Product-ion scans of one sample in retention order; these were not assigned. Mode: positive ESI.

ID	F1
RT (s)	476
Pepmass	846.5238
|mass/charge|int|
|---|---|
|846.5306|100|
|843.5729|8|
|842.5983|23|
|807.9925|9|
|680.9645|7|
|518.7654|8|
|415.1204|8|
|227.1272|10|
|221.9402|7|
|199.0984|7|
$$$$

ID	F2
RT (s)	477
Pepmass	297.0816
|mass/charge|int|
|---|---|
|283.0255|100|
|279.0739|34|
|276.9303|34|
|268.9452|33|
|266.9968|59|
|236.0504|43|
|225.0431|74|
|213.1988|44|
|203.0012|28|
|131.0027|43|
$$$$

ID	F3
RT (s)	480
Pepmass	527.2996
|mass/charge|int|
|---|---|
|527.2966|100|
|515.3478|60|
|403.2522|16|
|377.9575|15|
|348.2073|17|
|345.9857|16|
|233.1889|38|
|147.0811|27|
|115.0606|16|
|89.0593|22|
$$$$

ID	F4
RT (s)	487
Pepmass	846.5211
|mass/charge|int|
|---|---|
|846.5268|100|
|843.5764|9|
|843.4943|8|
|842.5837|9|
|825.5325|12|
|808.0143|10|
|714.0765|8|
|595.3306|8|
|302.0787|7|
|246.1060|14|
$$$$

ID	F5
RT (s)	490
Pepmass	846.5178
|mass/charge|int|
|---|---|
|846.5249|100|
|808.0108|22|
|668.4343|20|
|667.4441|18|
|524.4083|17|
|523.4003|35|
|392.2235|15|
|313.2718|42|
|285.1690|24|
|211.1309|35|
$$$$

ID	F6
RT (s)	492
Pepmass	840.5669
|mass/charge|int|
|---|---|
|840.5655|100|
|824.5432|9|
|277.2055|9|
|233.1893|15|
|193.0706|7|
|177.1289|5|
|165.0892|6|
|148.0854|5|
|133.0834|5|
|89.0591|9|
$$$$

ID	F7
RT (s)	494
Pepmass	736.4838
|mass/charge|int|
|---|---|
|736.4849|100|
|319.9645|14|
|317.1531|12|
|309.2078|13|
|277.2182|22|
|265.1654|14|
|233.1891|34|
|177.1140|16|
|133.0856|36|
|89.0607|52|
$$$$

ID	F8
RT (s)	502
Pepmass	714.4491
|mass/charge|int|
|---|---|
|714.4442|100|
|711.4811|7|
|710.4993|11|
|407.9058|4|
|385.1720|5|
|271.1477|6|
|233.1930|4|
|188.0628|5|
|155.0682|5|
|134.0841|5|
$$$$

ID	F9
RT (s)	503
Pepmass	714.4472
|mass/charge|int|
|---|---|
|714.4457|100|
|710.4943|4|
|665.4047|3|
|641.3580|3|
|463.2445|3|
|391.1932|3|
|301.1576|4|
|287.1428|4|
|199.0931|5|
|171.0609|4|
$$$$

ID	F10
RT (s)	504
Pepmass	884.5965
|mass/charge|int|
|---|---|
|884.5923|100|
|867.5831|11|
|671.1254|12|
|277.2115|27|
|263.0938|13|
|212.1425|11|
|199.0839|11|
|193.1278|11|
|133.0907|20|
|89.0636|18|
$$$$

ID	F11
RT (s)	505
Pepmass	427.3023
|mass/charge|int|
|---|---|
|427.3015|41|
|425.2182|23|
|316.1783|23|
|315.1811|100|
|233.1898|51|
|183.0317|24|
|165.1066|29|
|165.0838|49|
|122.0687|23|
|121.0666|49|
$$$$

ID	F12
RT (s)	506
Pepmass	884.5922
|mass/charge|int|
|---|---|
|884.5944|100|
|817.4555|11|
|704.9432|9|
|682.8215|8|
|681.7338|10|
|233.1901|25|
|175.0961|8|
|149.0918|11|
|145.0907|9|
|121.0640|13|
$$$$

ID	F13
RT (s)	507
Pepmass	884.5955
|mass/charge|int|
|---|---|
|884.5936|100|
|867.5561|17|
|776.0338|12|
|541.3878|23|
|335.2592|20|
|278.2261|19|
|277.2146|27|
|226.0190|13|
|147.0784|20|
|133.0854|17|
$$$$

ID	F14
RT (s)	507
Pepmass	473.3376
|mass/charge|int|
|---|---|
|473.3429|100|
|471.3294|35|
|467.7943|15|
|408.7597|14|
|277.2197|31|
|210.1165|15|
|177.1100|17|
|133.0874|14|
|121.0627|20|
|89.0590|24|
$$$$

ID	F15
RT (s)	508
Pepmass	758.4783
|mass/charge|int|
|---|---|
|758.4766|100|
|755.5037|4|
|754.4982|4|
|714.5237|3|
|521.0264|3|
|435.2237|4|
|375.1990|4|
|330.8287|3|
|317.1497|3|
|257.1270|4|
$$$$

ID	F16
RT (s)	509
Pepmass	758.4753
|mass/charge|int|
|---|---|
|758.4753|100|
|755.4284|8|
|754.5256|8|
|488.0057|7|
|331.1739|6|
|303.1347|6|
|278.2213|8|
|215.0850|6|
|199.0973|6|
|171.0613|10|
$$$$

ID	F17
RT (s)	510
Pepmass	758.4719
|mass/charge|int|
|---|---|
|758.4771|100|
|755.5147|6|
|754.5236|14|
|685.3961|4|
|507.2708|5|
|424.9041|4|
|419.2230|7|
|364.2486|4|
|347.1639|4|
|330.9451|4|
$$$$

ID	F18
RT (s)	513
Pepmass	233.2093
|mass/charge|int|
|---|---|
|217.9327|8|
|195.0143|5|
|177.1450|33|
|161.0909|4|
|121.0866|7|
|103.0708|30|
|87.0801|6|
|87.0663|10|
|86.0673|5|
|85.0639|100|
$$$$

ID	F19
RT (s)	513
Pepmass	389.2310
|mass/charge|int|
|---|---|
|389.2302|100|
|387.7047|11|
|387.2271|19|
|315.0475|8|
|277.1535|8|
|226.9805|10|
|211.0418|10|
|203.0047|11|
|193.0861|9|
|181.0819|10|
$$$$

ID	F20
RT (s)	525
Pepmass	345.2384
|mass/charge|int|
|---|---|
|345.2402|100|
|343.6976|23|
|343.1968|34|
|327.1956|21|
|280.9797|8|
|240.1560|9|
|233.0699|11|
|167.0175|8|
|163.0204|10|
|89.0586|15|
$$$$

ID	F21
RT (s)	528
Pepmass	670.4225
|mass/charge|int|
|---|---|
|670.4254|100|
|667.4697|6|
|612.3552|3|
|611.3332|3|
|597.3283|4|
|435.2335|3|
|435.2026|2|
|243.1278|3|
|199.0942|5|
|155.0665|5|
$$$$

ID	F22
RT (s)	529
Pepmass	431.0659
|mass/charge|int|
|---|---|
|417.0245|15|
|416.0358|25|
|415.0376|100|
|346.9902|7|
|344.9719|48|
|327.9623|10|
|199.1138|7|
|165.0956|9|
|133.0959|8|
|90.9752|7|
$$$$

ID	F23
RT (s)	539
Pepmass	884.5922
|mass/charge|int|
|---|---|
|884.5936|100|
|868.5487|14|
|867.5734|13|
|312.9458|12|
|287.1420|13|
|277.2113|13|
|233.1884|20|
|175.0974|12|
|133.0857|34|
|80.9530|12|
$$$$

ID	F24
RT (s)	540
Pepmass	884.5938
|mass/charge|int|
|---|---|
|884.6000|100|
|868.5674|15|
|867.5645|10|
|788.4020|6|
|605.2528|7|
|289.1779|6|
|233.1904|11|
|221.1420|9|
|166.1060|6|
|150.0708|15|
$$$$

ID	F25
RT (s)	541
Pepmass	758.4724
|mass/charge|int|
|---|---|
|758.4758|100|
|754.5177|4|
|739.4807|5|
|686.3837|6|
|611.4856|5|
|543.3989|4|
|375.1969|4|
|217.0716|4|
|171.0625|5|
|117.0949|4|
$$$$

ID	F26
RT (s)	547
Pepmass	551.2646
|mass/charge|int|
|---|---|
|551.2644|100|
|549.2503|7|
|534.2633|9|
|533.2494|9|
|477.2466|5|
|464.2152|6|
|463.2421|5|
|449.2329|6|
|433.2046|7|
|407.2271|6|
$$$$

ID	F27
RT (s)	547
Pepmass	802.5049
|mass/charge|int|
|---|---|
|802.4990|100|
|798.5426|13|
|781.5053|7|
|730.4315|4|
|658.9004|5|
|525.9072|5|
|435.2195|6|
|276.2029|5|
|199.0974|4|
|133.0828|5|
$$$$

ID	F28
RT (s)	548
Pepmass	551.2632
|mass/charge|int|
|---|---|
|551.2605|100|
|549.2508|76|
|521.2517|13|
|493.2585|8|
|463.2068|9|
|461.1937|7|
|445.1975|9|
|421.2296|8|
|407.2175|11|
|199.1108|7|
$$$$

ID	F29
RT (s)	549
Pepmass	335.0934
|mass/charge|int|
|---|---|
|335.0968|100|
|333.2801|7|
|333.1472|9|
|315.0789|8|
|280.8991|10|
|267.1689|6|
|266.8569|6|
|226.9256|8|
|224.0986|8|
|95.0840|11|
$$$$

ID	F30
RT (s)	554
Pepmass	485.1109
|mass/charge|int|
|---|---|
|485.1181|56|
|472.3255|21|
|471.3296|100|
|359.2075|36|
|277.2217|23|
|233.1899|19|
|227.0435|13|
|177.1119|16|
|133.0837|17|
|89.0627|12|
$$$$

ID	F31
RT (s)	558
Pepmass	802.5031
|mass/charge|int|
|---|---|
|802.5036|100|
|799.5576|5|
|798.5887|7|
|798.5484|10|
|608.2803|4|
|463.2538|6|
|288.2083|4|
|277.2202|5|
|272.1537|4|
|183.1043|4|
$$$$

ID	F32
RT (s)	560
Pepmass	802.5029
|mass/charge|int|
|---|---|
|802.5016|100|
|800.7374|5|
|798.5449|12|
|391.2077|3|
|281.1058|6|
|262.1031|5|
|259.1902|4|
|233.1475|5|
|208.9494|4|
|155.0688|6|
$$$$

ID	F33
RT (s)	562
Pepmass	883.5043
|mass/charge|int|
|---|---|
|883.5079|100|
|721.4382|7|
|659.3699|5|
|628.2789|5|
|627.2578|16|
|538.4152|5|
|521.4100|8|
|520.4070|7|
|519.4089|7|
|281.1717|6|
$$$$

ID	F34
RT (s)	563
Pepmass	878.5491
|mass/charge|int|
|---|---|
|721.4583|12|
|538.4242|11|
|537.4133|23|
|520.4088|18|
|519.4031|100|
|313.2739|46|
|282.1792|14|
|281.1716|40|
|207.1356|22|
|147.1128|25|
$$$$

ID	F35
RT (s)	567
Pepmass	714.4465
|mass/charge|int|
|---|---|
|714.4465|100|
|711.4954|3|
|699.5221|3|
|463.2493|3|
|377.1559|3|
|287.1518|3|
|270.9149|3|
|215.2559|3|
|171.0660|4|
|155.0703|3|
$$$$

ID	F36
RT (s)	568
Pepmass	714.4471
|mass/charge|int|
|---|---|
|714.4490|100|
|641.3536|4|
|521.3945|4|
|419.2291|5|
|391.1891|5|
|288.1684|4|
|287.1441|8|
|218.0729|4|
|177.1128|4|
|127.0418|5|
$$$$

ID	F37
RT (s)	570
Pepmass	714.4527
|mass/charge|int|
|---|---|
|714.4456|100|
|711.4914|8|
|622.2696|6|
|463.2607|4|
|435.2131|4|
|302.1761|3|
|287.1507|4|
|243.1220|4|
|215.0885|5|
|171.0607|4|
$$$$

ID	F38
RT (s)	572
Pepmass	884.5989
|mass/charge|int|
|---|---|
|884.5919|100|
|867.6064|12|
|867.5618|10|
|433.1624|8|
|281.1687|11|
|277.2141|13|
|171.0618|10|
|165.0962|8|
|161.0968|9|
|89.0605|16|
$$$$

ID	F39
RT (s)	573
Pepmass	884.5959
|mass/charge|int|
|---|---|
|884.5915|100|
|868.5522|8|
|788.3795|6|
|758.4788|7|
|630.7593|8|
|545.4222|12|
|397.2458|7|
|233.1901|8|
|193.1242|9|
|135.0838|8|
$$$$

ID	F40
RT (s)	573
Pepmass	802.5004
|mass/charge|int|
|---|---|
|802.4997|100|
|799.5512|7|
|798.5464|15|
|479.2393|6|
|419.2437|4|
|331.1746|5|
|306.1092|5|
|243.1153|6|
|233.1883|6|
|199.0942|9|
$$$$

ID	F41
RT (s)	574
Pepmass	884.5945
|mass/charge|int|
|---|---|
|884.5901|100|
|623.4521|10|
|595.3318|9|
|303.2405|8|
|277.2262|17|
|233.1912|21|
|233.1702|21|
|232.2074|10|
|177.1055|11|
|133.0863|13|
$$$$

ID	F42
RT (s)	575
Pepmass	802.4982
|mass/charge|int|
|---|---|
|802.5005|100|
|798.5480|11|
|479.2354|7|
|419.2158|5|
|375.1928|8|
|357.2057|7|
|347.1543|5|
|287.1504|6|
|234.1936|8|
|171.0589|6|
$$$$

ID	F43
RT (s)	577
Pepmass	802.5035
|mass/charge|int|
|---|---|
|802.4983|100|
|800.5505|10|
|799.5492|4|
|798.5496|15|
|663.1071|4|
|463.2426|4|
|397.2505|6|
|382.2194|6|
|332.1749|7|
|187.0059|5|
$$$$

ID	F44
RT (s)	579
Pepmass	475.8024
|mass/charge|int|
|---|---|
|465.3088|37|
|464.8139|41|
|411.7369|39|
|348.2221|42|
|283.1808|38|
|282.1805|65|
|144.0789|75|
|133.0839|43|
|89.0603|100|
|87.0417|45|
$$$$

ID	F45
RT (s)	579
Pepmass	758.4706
|mass/charge|int|
|---|---|
|758.4727|100|
|755.5159|10|
|738.4925|5|
|685.3798|8|
|523.2656|9|
|435.2102|5|
|419.2205|8|
|375.2004|6|
|287.1445|8|
|259.1093|6|
$$$$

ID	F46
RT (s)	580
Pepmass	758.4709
|mass/charge|int|
|---|---|
|758.4761|100|
|755.5225|9|
|754.5185|13|
|685.3799|9|
|528.7482|5|
|513.0081|4|
|419.2051|4|
|331.1707|5|
|200.1015|4|
|171.0600|4|
$$$$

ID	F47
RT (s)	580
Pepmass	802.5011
|mass/charge|int|
|---|---|
|802.4981|100|
|799.5450|8|
|798.5493|13|
|798.4609|5|
|681.2961|5|
|463.2514|7|
|419.2288|6|
|249.2010|6|
|234.1945|5|
|232.0882|5|
$$$$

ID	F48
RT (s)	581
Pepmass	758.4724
|mass/charge|int|
|---|---|
|758.4749|100|
|755.5272|5|
|755.4456|3|
|754.5466|6|
|714.4943|3|
|507.2725|3|
|419.2299|3|
|213.1122|3|
|133.0851|3|
|89.0592|4|
$$$$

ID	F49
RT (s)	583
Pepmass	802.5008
|mass/charge|int|
|---|---|
|802.5051|100|
|799.5453|13|
|799.4872|9|
|798.5467|16|
|689.3764|5|
|463.2515|6|
|435.2281|5|
|316.1871|8|
|287.1479|8|
|199.0926|6|
$$$$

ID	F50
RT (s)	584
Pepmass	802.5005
|mass/charge|int|
|---|---|
|802.5021|100|
|799.4778|6|
|798.5507|13|
|716.6105|4|
|678.9450|5|
|551.3034|6|
|479.2423|8|
|435.2156|5|
|410.0834|4|
|171.0688|7|
$$$$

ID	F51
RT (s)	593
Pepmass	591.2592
|mass/charge|int|
|---|---|
|591.2637|100|
|588.3466|12|
|533.2604|19|
|532.2372|16|
|505.2245|12|
|488.2523|16|
|487.2560|28|
|459.2550|17|
|445.2342|12|
|445.1974|18|
$$$$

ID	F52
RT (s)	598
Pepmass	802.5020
|mass/charge|int|
|---|---|
|802.5020|100|
|799.5586|10|
|798.5465|6|
|730.4578|4|
|479.2754|4|
|375.1972|4|
|272.1794|4|
|215.0934|5|
|170.0861|4|
|89.0612|6|
$$$$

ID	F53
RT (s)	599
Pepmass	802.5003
|mass/charge|int|
|---|---|
|802.5050|100|
|799.5554|6|
|798.5435|22|
|781.5282|5|
|568.3408|5|
|375.2063|9|
|331.1742|5|
|287.1569|7|
|270.1741|6|
|260.1096|8|
$$$$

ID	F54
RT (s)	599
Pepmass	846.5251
|mass/charge|int|
|---|---|
|846.5294|100|
|843.5880|7|
|842.5844|21|
|807.9961|12|
|713.4637|5|
|611.3187|9|
|507.2842|7|
|495.2236|5|
|448.1611|6|
|135.0770|8|
$$$$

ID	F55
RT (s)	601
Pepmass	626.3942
|mass/charge|int|
|---|---|
|626.3945|100|
|624.2916|27|
|623.4416|8|
|623.2861|41|
|606.2735|6|
|605.2767|7|
|552.2628|4|
|551.2612|6|
|477.2271|5|
|447.1735|4|
$$$$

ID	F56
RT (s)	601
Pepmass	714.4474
|mass/charge|int|
|---|---|
|714.4467|100|
|711.4833|5|
|710.4898|5|
|694.4675|3|
|348.1721|3|
|287.1476|5|
|271.1514|3|
|232.0911|3|
|218.0767|3|
|215.0950|3|
$$$$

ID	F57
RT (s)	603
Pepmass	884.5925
|mass/charge|int|
|---|---|
|884.5946|100|
|867.5674|9|
|781.3762|7|
|755.4601|9|
|309.1838|6|
|283.1837|7|
|233.1899|13|
|177.1290|6|
|133.0854|13|
|97.1051|7|
$$$$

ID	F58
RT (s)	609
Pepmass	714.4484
|mass/charge|int|
|---|---|
|714.4483|100|
|711.5037|3|
|710.4932|4|
|479.2464|3|
|435.2220|4|
|331.1754|3|
|271.1519|3|
|233.1943|3|
|133.0850|3|
|89.0603|3|
$$$$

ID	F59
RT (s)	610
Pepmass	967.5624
|mass/charge|int|
|---|---|
|967.5616|100|
|805.5104|7|
|659.3639|8|
|604.4633|11|
|603.4675|8|
|405.1337|10|
|314.2801|7|
|313.2770|16|
|292.2030|9|
|291.1930|10|
$$$$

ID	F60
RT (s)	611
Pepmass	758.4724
|mass/charge|int|
|---|---|
|758.4760|100|
|755.5192|4|
|754.5099|5|
|508.2788|4|
|507.2775|4|
|419.2214|4|
|391.1971|3|
|278.2142|3|
|243.1161|4|
|199.0905|4|
$$$$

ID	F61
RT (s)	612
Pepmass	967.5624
|mass/charge|int|
|---|---|
|967.5628|100|
|507.4141|32|
|365.2287|18|
|351.2461|15|
|314.2776|13|
|313.2757|15|
|291.1979|18|
|269.1772|23|
|151.1119|12|
|99.0411|13|
$$$$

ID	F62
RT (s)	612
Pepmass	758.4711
|mass/charge|int|
|---|---|
|758.4750|100|
|755.5280|6|
|754.5181|9|
|737.5663|3|
|597.7711|3|
|359.1909|3|
|332.1670|3|
|279.2249|3|
|199.0907|3|
|155.0669|6|
$$$$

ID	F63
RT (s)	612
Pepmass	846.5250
|mass/charge|int|
|---|---|
|846.5319|100|
|844.5425|6|
|843.5754|6|
|842.5801|13|
|611.3387|6|
|278.2176|8|
|277.2309|7|
|243.1134|7|
|199.0935|6|
|133.0887|6|
$$$$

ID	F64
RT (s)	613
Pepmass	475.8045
|mass/charge|int|
|---|---|
|473.3209|46|
|411.7327|47|
|411.2266|59|
|408.7513|100|
|326.7087|49|
|188.1058|51|
|177.1104|50|
|133.0878|86|
|121.0636|88|
|89.0594|80|
$$$$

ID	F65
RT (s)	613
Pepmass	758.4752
|mass/charge|int|
|---|---|
|758.4767|100|
|755.5394|8|
|754.5230|10|
|685.3676|4|
|665.3882|3|
|419.2314|2|
|243.1187|3|
|233.1813|2|
|155.0675|3|
|133.0876|4|
$$$$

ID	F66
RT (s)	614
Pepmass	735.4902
|mass/charge|int|
|---|---|
|735.4976|100|
|732.4272|21|
|672.5225|19|
|624.3749|22|
|623.3564|20|
|321.2444|23|
|303.2244|18|
|277.2151|19|
|211.1329|17|
|89.0590|21|
$$$$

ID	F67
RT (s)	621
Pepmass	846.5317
|mass/charge|int|
|---|---|
|846.5290|100|
|843.5756|17|
|842.5792|40|
|808.0004|14|
|774.4213|10|
|567.3064|12|
|337.2708|10|
|315.1792|11|
|243.1251|22|
|173.1273|10|
$$$$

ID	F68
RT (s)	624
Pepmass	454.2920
|mass/charge|int|
|---|---|
|452.2991|63|
|451.2914|72|
|451.2505|76|
|451.2135|100|
|407.1927|47|
|389.2144|62|
|315.1776|51|
|189.1046|53|
|188.1023|49|
|133.0878|72|
$$$$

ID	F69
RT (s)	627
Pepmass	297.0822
|mass/charge|int|
|---|---|
|285.0207|23|
|284.0332|25|
|283.1832|21|
|283.0269|87|
|281.0508|39|
|266.9979|100|
|265.0126|29|
|227.0188|24|
|225.0412|45|
|210.9839|18|
$$$$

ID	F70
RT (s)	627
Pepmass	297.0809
|mass/charge|int|
|---|---|
|285.0179|11|
|284.0341|18|
|283.0298|100|
|282.9943|16|
|281.0515|16|
|266.9972|40|
|226.0482|13|
|225.0384|53|
|223.0321|11|
|177.1684|11|
$$$$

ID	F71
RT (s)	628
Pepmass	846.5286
|mass/charge|int|
|---|---|
|846.5294|100|
|843.6093|9|
|842.5720|16|
|808.0024|10|
|608.2497|10|
|505.3846|6|
|313.2661|7|
|197.1571|6|
|165.0873|6|
|89.0594|6|
$$$$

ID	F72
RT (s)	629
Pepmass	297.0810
|mass/charge|int|
|---|---|
|283.0286|100|
|282.0614|37|
|281.0543|52|
|267.0017|95|
|230.0019|53|
|226.0422|33|
|169.1015|27|
|166.9992|29|
|131.0079|35|
|87.0377|35|
$$$$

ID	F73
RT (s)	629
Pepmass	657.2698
|mass/charge|int|
|---|---|
|657.2672|100|
|655.3899|11|
|654.8865|11|
|654.3920|12|
|554.2972|11|
|312.1579|7|
|309.0157|8|
|223.1330|8|
|195.1484|7|
|89.0595|10|
$$$$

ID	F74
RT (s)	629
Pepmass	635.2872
|mass/charge|int|
|---|---|
|635.2877|100|
|576.2681|5|
|575.2653|17|
|547.2728|4|
|519.2319|4|
|475.2177|5|
|474.2054|7|
|448.2263|3|
|447.2119|6|
|445.2059|4|
$$$$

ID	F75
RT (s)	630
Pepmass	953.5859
|mass/charge|int|
|---|---|
|953.5807|100|
|949.5703|7|
|697.3416|14|
|591.4937|6|
|590.4897|15|
|589.4800|13|
|341.2993|7|
|333.2432|10|
|259.2055|8|
|151.1085|7|
$$$$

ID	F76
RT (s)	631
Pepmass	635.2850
|mass/charge|int|
|---|---|
|635.2863|100|
|632.8920|8|
|576.2542|9|
|575.2693|15|
|548.3792|7|
|487.2115|13|
|476.2183|10|
|473.2205|10|
|447.2237|18|
|402.3340|8|
$$$$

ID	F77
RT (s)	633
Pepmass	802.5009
|mass/charge|int|
|---|---|
|802.4999|100|
|799.5467|8|
|799.4911|4|
|798.5590|12|
|729.3981|5|
|551.3127|4|
|287.1493|5|
|246.1018|5|
|227.1288|4|
|177.1142|4|
$$$$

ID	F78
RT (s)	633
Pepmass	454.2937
|mass/charge|int|
|---|---|
|452.2803|24|
|451.2966|100|
|415.2479|24|
|407.2033|35|
|391.1920|30|
|387.2229|24|
|233.1910|28|
|147.0767|31|
|133.0836|43|
|113.1305|22|
$$$$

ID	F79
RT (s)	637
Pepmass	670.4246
|mass/charge|int|
|---|---|
|670.4214|100|
|667.4819|8|
|666.4639|3|
|597.3223|4|
|435.2152|3|
|331.1723|6|
|249.1104|3|
|243.1175|5|
|227.1228|3|
|121.0637|3|
$$$$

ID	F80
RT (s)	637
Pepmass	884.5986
|mass/charge|int|
|---|---|
|884.5953|100|
|867.5505|5|
|277.2127|7|
|259.2090|10|
|254.1848|4|
|247.1274|5|
|233.1895|9|
|165.0927|4|
|95.0825|5|
|89.0606|8|
$$$$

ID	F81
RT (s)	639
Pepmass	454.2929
|mass/charge|int|
|---|---|
|451.2941|100|
|389.2074|44|
|349.2234|35|
|270.1334|40|
|234.1894|33|
|233.1796|42|
|221.1404|33|
|199.1279|43|
|188.0613|44|
|165.0916|49|
$$$$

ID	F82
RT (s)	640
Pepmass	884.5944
|mass/charge|int|
|---|---|
|884.5957|100|
|868.5527|8|
|867.5773|12|
|282.9837|7|
|278.2174|6|
|277.2119|13|
|243.1124|5|
|133.0839|18|
|131.0668|8|
|89.0567|7|
$$$$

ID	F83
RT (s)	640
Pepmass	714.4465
|mass/charge|int|
|---|---|
|714.4487|100|
|712.4920|4|
|711.4892|8|
|710.4926|3|
|708.9615|3|
|479.2458|4|
|287.1503|6|
|243.1215|5|
|232.0894|2|
|199.1033|3|
$$$$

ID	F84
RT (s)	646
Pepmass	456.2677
|mass/charge|int|
|---|---|
|456.2713|100|
|453.7968|18|
|453.7668|22|
|329.1607|13|
|277.2373|14|
|248.1208|13|
|233.1844|14|
|210.1149|14|
|145.0521|12|
|127.0326|16|
$$$$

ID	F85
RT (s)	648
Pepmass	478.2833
|mass/charge|int|
|---|---|
|478.2802|100|
|476.3142|64|
|467.7878|28|
|467.2838|53|
|451.2332|21|
|411.2321|52|
|221.1406|20|
|155.0974|26|
|133.0837|40|
|89.0611|32|
$$$$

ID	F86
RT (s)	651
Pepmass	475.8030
|mass/charge|int|
|---|---|
|475.7965|82|
|467.2797|86|
|464.8165|89|
|459.2753|86|
|411.2356|100|
|408.7560|82|
|219.1271|71|
|209.1146|64|
|188.1006|76|
|121.0640|85|
$$$$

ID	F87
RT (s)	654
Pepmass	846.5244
|mass/charge|int|
|---|---|
|846.5274|100|
|843.5754|10|
|842.5648|10|
|842.5090|6|
|807.9875|9|
|359.2184|6|
|339.3007|5|
|260.1157|5|
|171.0633|5|
|133.0848|10|
$$$$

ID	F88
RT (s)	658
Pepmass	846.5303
|mass/charge|int|
|---|---|
|846.5236|100|
|843.5717|11|
|842.5807|10|
|808.0165|12|
|807.9691|6|
|773.4256|6|
|391.1978|6|
|235.2477|5|
|179.1334|6|
|86.1062|6|
$$$$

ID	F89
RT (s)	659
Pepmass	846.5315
|mass/charge|int|
|---|---|
|846.5281|100|
|843.5925|9|
|842.5754|15|
|809.0065|6|
|808.0006|6|
|595.3323|9|
|479.2611|5|
|278.2255|6|
|218.0759|5|
|171.0631|5|
$$$$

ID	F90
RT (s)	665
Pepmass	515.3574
|mass/charge|int|
|---|---|
|515.3624|100|
|508.8346|27|
|452.7878|30|
|405.2369|25|
|403.2362|83|
|321.2423|50|
|277.2184|96|
|165.0932|28|
|133.0847|48|
|121.0617|27|
$$$$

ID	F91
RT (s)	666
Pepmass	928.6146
|mass/charge|int|
|---|---|
|928.6269|100|
|915.5424|17|
|911.5999|16|
|911.5699|14|
|757.4852|27|
|201.1215|13|
|189.1721|25|
|151.0158|13|
|121.0653|40|
|89.0591|15|
$$$$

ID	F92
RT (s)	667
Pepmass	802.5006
|mass/charge|int|
|---|---|
|802.5006|100|
|798.5506|17|
|781.5298|6|
|603.4586|5|
|497.3205|4|
|375.1953|4|
|313.2737|4|
|291.1896|6|
|278.2208|6|
|133.0839|3|
$$$$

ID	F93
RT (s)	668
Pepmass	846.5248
|mass/charge|int|
|---|---|
|846.5326|100|
|843.5790|11|
|842.5831|28|
|611.3371|7|
|595.3213|11|
|567.2953|6|
|523.2634|8|
|331.1678|7|
|215.0896|6|
|171.0618|8|
$$$$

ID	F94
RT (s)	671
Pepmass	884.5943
|mass/charge|int|
|---|---|
|884.5899|100|
|869.5775|11|
|868.5761|13|
|713.4501|8|
|277.2154|26|
|233.1923|18|
|147.0793|10|
|133.0864|16|
|89.0593|18|
|87.0421|7|
$$$$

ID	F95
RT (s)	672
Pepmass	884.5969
|mass/charge|int|
|---|---|
|884.5984|100|
|867.5615|6|
|713.4524|6|
|277.2121|14|
|247.2129|6|
|233.1901|16|
|177.1145|11|
|133.0789|9|
|121.0686|5|
|89.0616|14|
$$$$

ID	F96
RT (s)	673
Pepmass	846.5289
|mass/charge|int|
|---|---|
|846.5239|100|
|843.5846|4|
|843.4964|4|
|842.5707|7|
|713.4509|5|
|375.1976|4|
|287.1483|6|
|213.1163|4|
|184.8869|5|
|133.0856|8|
$$$$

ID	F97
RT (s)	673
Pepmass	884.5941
|mass/charge|int|
|---|---|
|884.5972|100|
|867.5803|9|
|713.4426|11|
|620.4620|5|
|277.2169|16|
|233.1960|14|
|191.1024|7|
|177.1150|6|
|133.0879|5|
|89.0612|14|
$$$$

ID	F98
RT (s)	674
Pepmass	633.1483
|mass/charge|int|
|---|---|
|633.1480|100|
|374.0948|9|
|373.0953|15|
|372.0979|10|
|371.0982|17|
|357.0676|12|
|356.0670|9|
|301.0523|12|
|300.0652|9|
|223.0614|11|
$$$$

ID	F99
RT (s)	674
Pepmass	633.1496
|mass/charge|int|
|---|---|
|633.1521|100|
|447.1255|16|
|374.0872|21|
|373.0935|20|
|372.1035|24|
|371.1006|18|
|357.0621|13|
|299.0624|31|
|226.0357|13|
|225.0452|30|
$$$$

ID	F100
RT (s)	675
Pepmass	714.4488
|mass/charge|int|
|---|---|
|714.4488|100|
|711.4965|3|
|710.4899|4|
|641.3430|3|
|463.2537|4|
|287.1473|5|
|243.1193|3|
|215.0869|2|
|199.0912|3|
|133.0853|3|
$$$$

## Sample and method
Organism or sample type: Citrus sinensis
MS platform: maXis 4G
Study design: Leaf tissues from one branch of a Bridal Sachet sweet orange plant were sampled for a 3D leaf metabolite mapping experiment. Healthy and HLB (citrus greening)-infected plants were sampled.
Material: leaf
Extract: ethanol (100%)
Project: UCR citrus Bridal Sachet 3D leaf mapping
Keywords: citrus, orange, HLB, greening, leaf
